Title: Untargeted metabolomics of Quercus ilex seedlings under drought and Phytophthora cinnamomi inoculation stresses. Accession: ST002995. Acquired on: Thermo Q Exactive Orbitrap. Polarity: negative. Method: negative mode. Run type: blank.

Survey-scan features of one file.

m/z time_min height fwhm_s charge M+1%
375.878 0.44 2.2e5 3 - -
443.865 0.44 1.7e5 2 - -
288.887 0.44 1.7e5 2 - -
307.891 0.44 1.5e5 5 - -
384.935 0.45 3.2e6 1 - -
284.916 0.45 2.9e6 3 - -
300.932 0.45 1.8e6 2 - -
390.901 0.45 1.6e6 1 - -
452.923 0.45 1.6e6 1 - -
152.978 0.45 1.6e6 2 - -
352.903 0.45 1.4e6 2 - -
102.957 0.45 1.1e6 2 - -
520.910 0.45 9.3e5 1 - -
371.901 0.45 8.8e5 2 - -
154.974 0.45 8.6e5 2 - -
264.934 0.45 8.5e5 2 - -
458.889 0.45 8.3e5 1 - -
374.885 0.45 8.0e5 2 - -
306.897 0.45 6.7e5 2 - -
442.873 0.45 5.7e5 2 - -
184.916 0.45 5.5e5 3 - -
186.939 0.45 4.7e5 3 - -
104.954 0.45 3.8e5 3 - -
338.887 0.45 3.8e5 1 - -
128.959 0.45 3.7e5 2 - -
270.900 0.45 3.7e5 2 - -
332.922 0.45 3.5e5 1 - -
244.897 0.45 3.4e5 2 - -
306.919 0.45 3.3e5 2 - -
426.856 0.45 3.3e5 2 - -
334.911 0.45 3.3e5 2 - -
266.905 0.45 3.2e5 3 - -
293.049 0.45 3.1e5 2 - -
439.888 0.45 3.1e5 2 - -
406.875 0.45 3.1e5 1 - -
467.836 0.45 3.1e5 2 - -
238.932 0.45 3.0e5 2 - -
399.848 0.45 3.0e5 2 - -
84.991 0.45 2.9e5 2 - -
464.854 0.45 2.9e5 1 - -
186.929 0.45 2.8e5 2 - -
510.860 0.45 2.6e5 1 - -
312.885 0.45 2.5e5 2 - -
445.854 0.45 2.5e5 2 - -
420.890 0.45 2.4e5 2 - -
166.994 0.45 2.2e5 2 - -
368.919 0.45 2.2e5 2 - -
170.945 0.45 2.1e5 2 - -
396.867 0.45 2.1e5 2 - -
331.861 0.45 2.0e5 3 - -
260.916 0.45 2.0e5 3 - -
328.903 0.45 2.0e5 2 - -
494.844 0.45 1.9e5 2 - -
129.976 0.45 1.8e5 2 - -
342.873 0.45 1.8e5 2 - -
297.900 0.45 1.7e5 2 - -
275.038 0.45 1.7e5 2 - -
380.872 0.45 1.7e5 1 - -
320.890 0.45 1.7e5 2 - -
507.876 0.45 1.6e5 1 - -
275.918 0.45 4.4e5 7 - -
146.946 0.45 3.2e5 3 - -
328.879 0.45 2.7e5 2 - -
451.820 0.45 2.2e5 3 - -
304.874 0.45 1.9e5 3 - -
252.903 0.45 1.8e5 4 - -
368.877 0.45 1.7e5 2 - -
377.867 0.46 7.4e5 3 - -
404.874 0.46 3.9e5 3 - -
197.963 0.46 3.7e5 3 - -
358.869 0.46 1.6e5 3 - -
340.877 0.46 1.5e5 3 - -
272.890 0.46 3.1e5 6 - -
383.833 0.46 2.6e5 4 - -
132.868 0.46 2.1e5 3 - -
456.846 0.46 1.9e5 4 - -
112.981 0.47 1.9e6 4 - -
112.418 0.47 5.1e5 3 - -
113.557 0.47 4.3e5 2 - -
274.887 0.47 2.3e5 5 - -
232.925 0.47 5.0e5 2 - -
359.862 0.47 2.0e5 6 - -
218.963 0.48 4.8e5 2 - -
252.924 0.48 3.8e5 2 - -
563.182 0.49 3.7e5 2 - -
112.982 0.49 1.7e6 5 - -
160.935 0.49 1.4e6 9 - -
118.927 0.49 4.8e5 1 - -
277.033 0.49 4.7e5 3 - -
159.939 0.49 2.8e5 9 - -
161.936 0.49 1.8e5 5 - -
165.040 0.49 1.7e5 2 - -
215.033 0.49 1.6e5 4 - -
401.130 0.50 3.0e5 1 - -
181.947 0.51 6.0e5 2 - -
146.966 0.51 3.9e5 1 - -
129.976 0.51 1.9e5 2 - -
252.916 0.51 1.9e5 3 - -
387.114 0.52 3.3e6 2 1 13
112.419 0.52 7.0e5 3 - -
341.108 0.52 6.4e5 2 - -
289.033 0.52 5.6e5 2 - -
213.897 0.52 4.1e5 5 - -
105.019 0.52 3.8e5 3 - -
549.167 0.52 3.0e5 1 - -
99.009 0.52 2.6e5 7 - -
133.050 0.52 2.3e5 115 - -
135.030 0.52 1.8e5 5 - -
244.961 0.52 1.8e5 2 - -
125.024 0.52 2.4e6 12 - -
144.923 0.52 2.0e6 5 - -
110.976 0.52 1.6e6 2 - -
309.879 0.52 1.5e6 8 - -
115.920 0.52 1.0e6 4 1 15
101.934 0.52 6.9e5 6 - -
98.949 0.52 5.0e5 4 - -
119.035 0.52 4.7e5 75 - -
239.897 0.52 4.6e5 5 - -
602.062 0.52 4.5e5 1 1 28
205.936 0.52 4.3e5 33 - -
443.812 0.52 2.8e5 3 - -
165.055 0.52 2.4e5 86 - -
98.939 0.52 2.3e5 3 - -
132.923 0.52 1.7e5 4 - -
193.060 0.52 1.5e5 6 - -
198.936 0.53 3.1e6 268 1 3
153.019 0.53 2.9e6 13 1 9
145.931 0.53 2.5e6 3 1 5
221.947 0.53 1.4e6 3 - -
133.014 0.53 1.2e6 2 - -
233.931 0.53 1.0e6 2 - -
352.853 0.53 6.8e5 2 - -
358.819 0.53 5.5e5 2 - -
225.897 0.53 4.9e5 4 - -
183.030 0.53 4.4e5 185 - -
261.851 0.53 3.5e5 6 1 19
191.020 0.53 3.0e5 4 - -
305.049 0.53 2.3e5 5 - -
410.791 0.53 2.0e5 2 - -
420.841 0.53 2.0e5 2 - -
263.092 0.53 2.0e5 122 - -
128.928 0.53 1.9e5 3 - -
227.894 0.53 1.7e5 2 - -
426.807 0.53 1.6e5 3 - -
413.822 0.53 1.6e5 5 - -
239.903 0.53 1.2e6 6 - -
113.556 0.53 8.3e5 3 - -
112.419 0.53 8.1e5 4 - -
117.019 0.53 4.8e5 221 - -
184.994 0.53 3.3e5 2 - -
89.024 0.54 1.1e6 5 - -
75.009 0.54 8.0e5 3 - -
230.999 0.54 2.1e5 2 - -
135.895 0.54 1.7e5 10 - -
134.895 0.55 1.6e6 26 - -
136.891 0.55 4.6e5 174 - -
112.959 0.55 1.5e5 6 - -
212.911 0.56 1.9e6 549 - -
87.009 0.56 6.5e5 82 - -
130.944 0.56 5.3e5 4 - -
274.887 0.56 2.2e5 4 - -
98.974 0.56 6.1e5 2 - -
154.905 0.56 3.6e5 185 - -
300.932 0.56 2.6e5 3 - -
117.929 0.57 2.9e6 4 - -
118.927 0.57 7.6e5 4 - -
198.895 0.57 5.6e5 212 - -
156.925 0.57 4.0e5 17 - -
140.986 0.57 3.7e5 2 - -
198.918 0.57 1.5e6 75 - -
154.928 0.57 1.3e6 25 - -
336.887 0.57 1.3e6 14 - -
316.853 0.57 5.5e5 4 - -
278.899 0.57 4.3e5 8 - -
132.946 0.57 4.0e5 29 - -
99.926 0.57 3.7e5 23 - -
98.956 0.57 2.7e5 42 - -
232.902 0.57 2.6e5 5 - -
200.890 0.57 2.5e5 9 - -
404.874 0.57 2.4e5 3 - -
262.921 0.57 2.1e5 8 - -
156.900 0.57 1.8e5 10 - -
218.932 0.57 1.7e5 9 - -
236.887 0.58 6.7e5 5 - -
434.864 0.58 5.9e5 3 - -
174.947 0.58 5.4e5 9 - -
197.895 0.58 3.4e5 7 - -
352.903 0.58 2.8e5 6 - -
456.847 0.58 2.3e5 4 - -
202.907 0.58 1.9e5 75 - -
314.905 0.59 2.8e6 35 - -
292.923 0.59 1.1e6 9 - -
412.882 0.59 7.4e5 5 - -
118.927 0.59 6.3e5 7 - -
140.986 0.59 4.1e5 30 - -
465.794 0.59 3.1e5 72 - -
296.871 0.59 2.7e5 31 - -
213.911 0.59 2.0e5 31 - -
336.877 0.59 1.7e5 3 - -
142.975 0.59 2.2e6 195 - -
